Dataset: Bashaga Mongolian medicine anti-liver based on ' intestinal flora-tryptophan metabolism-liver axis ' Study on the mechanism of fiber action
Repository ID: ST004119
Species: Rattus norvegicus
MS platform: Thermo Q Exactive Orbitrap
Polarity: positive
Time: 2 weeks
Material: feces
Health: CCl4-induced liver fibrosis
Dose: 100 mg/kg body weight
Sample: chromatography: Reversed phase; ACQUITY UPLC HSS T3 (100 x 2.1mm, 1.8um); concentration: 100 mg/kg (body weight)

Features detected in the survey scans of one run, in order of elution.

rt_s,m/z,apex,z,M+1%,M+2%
585,419.316,7.2e5,-,-,-
585,410.803,5.5e5,-,-,-
585,546.353,4.1e5,-,-,-
585,847.549,2.7e5,2,76,-
585,891.572,2.3e5,-,-,-
585,761.973,2.1e5,-,-,-
587,341.305,1.8e6,1,21,-
587,249.258,1.4e6,-,-,-
587,358.331,7.5e5,-,-,-
587,471.309,7.1e5,-,-,-
587,349.282,6.3e5,-,-,-
587,267.268,6.2e5,-,-,-
587,427.321,5.9e5,-,-,-
587,467.313,5.8e5,-,-,-
587,358.295,3.0e5,-,-,-
587,521.385,2.5e5,-,-,-
589,355.282,9.4e5,-,-,-
589,501.339,5.6e5,-,-,-
589,595.397,4.1e5,-,-,-
589,326.269,2.7e5,-,-,-
589,328.284,2.2e5,-,-,-
589,591.461,1.6e5,-,-,-
591,466.329,2.0e6,1,22,-
591,497.360,1.6e6,1,45,-
591,405.351,1.5e6,1,34,-
591,383.331,1.3e6,1,26,-
591,354.300,1.2e6,-,-,-
591,203.179,1.2e6,-,-,-
591,217.195,1.1e6,-,-,-
591,336.274,9.9e5,-,-,-
591,219.174,8.9e5,-,-,-
591,737.503,8.8e5,1,35,-
591,341.229,8.2e5,-,-,-
591,319.247,6.1e5,-,-,-
591,221.190,5.8e5,-,-,-
591,365.320,5.5e5,-,-,-
591,207.174,5.5e5,-,-,-
591,215.179,4.1e5,-,-,-
591,440.360,3.6e5,-,-,-
591,195.174,3.6e5,-,-,-
591,229.195,3.4e5,-,-,-
591,529.335,3.3e5,-,-,-
591,187.148,2.9e5,-,-,-
591,257.226,2.8e5,-,-,-
591,484.351,2.1e5,-,-,-
591,487.376,1.7e5,-,-,-
591,689.401,1.7e5,-,-,-
593,501.355,1.4e6,-,-,-
593,693.476,8.8e5,1,32,-
593,340.284,8.1e5,-,-,-
593,423.325,5.7e5,-,-,-
593,388.222,5.0e5,2,40,-
593,461.362,4.3e5,-,-,-
593,368.425,4.2e5,-,-,-
593,500.344,3.7e5,-,-,-
593,715.471,2.3e5,-,-,-
593,445.277,1.9e5,-,-,-
596,287.258,1.8e6,-,-,-
596,616.338,1.7e6,-,-,-
596,451.318,1.7e6,1,29,-
596,526.343,8.8e5,-,-,-
596,649.449,8.3e5,-,-,-
596,419.352,7.8e5,1,29,-
596,481.329,7.4e5,-,-,-
596,443.352,7.2e5,-,-,-
596,397.310,7.2e5,-,-,-
596,373.310,5.6e5,-,-,-
596,702.499,4.3e5,-,-,-
596,464.373,3.9e5,-,-,-
596,671.494,3.1e5,-,-,-
596,447.383,2.2e5,-,-,-
596,782.568,1.8e5,-,-,-
598,269.247,2.0e6,-,-,-
598,219.211,1.3e6,-,-,-
598,293.247,6.7e5,-,-,-
598,651.096,1.9e5,-,-,-
600,512.503,2.4e6,1,32,-
600,269.284,1.6e6,-,-,-
600,423.289,1.5e6,-,-,-
600,391.320,1.1e6,1,25,-
600,605.422,8.5e5,-,-,-
600,480.321,7.0e5,-,-,-
600,501.392,4.3e5,-,-,-
600,483.345,3.3e5,-,-,-
602,371.367,2.3e6,1,33,-
602,393.315,1.9e6,-,-,-
602,421.339,1.4e6,-,-,-
602,307.263,1.1e6,-,-,-
602,561.396,8.9e5,1,32,-
602,399.358,8.7e5,-,-,-
602,429.370,7.3e5,-,-,-
602,658.472,4.2e5,-,-,-
602,336.326,3.8e5,-,-,-
602,539.415,3.6e5,-,-,-
602,483.272,3.0e5,-,-,-
602,403.246,2.8e5,-,-,-
602,367.336,2.6e5,-,-,-
602,923.600,2.5e5,-,-,-
602,666.106,1.9e5,-,-,-
604,441.297,1.7e6,1,44,-
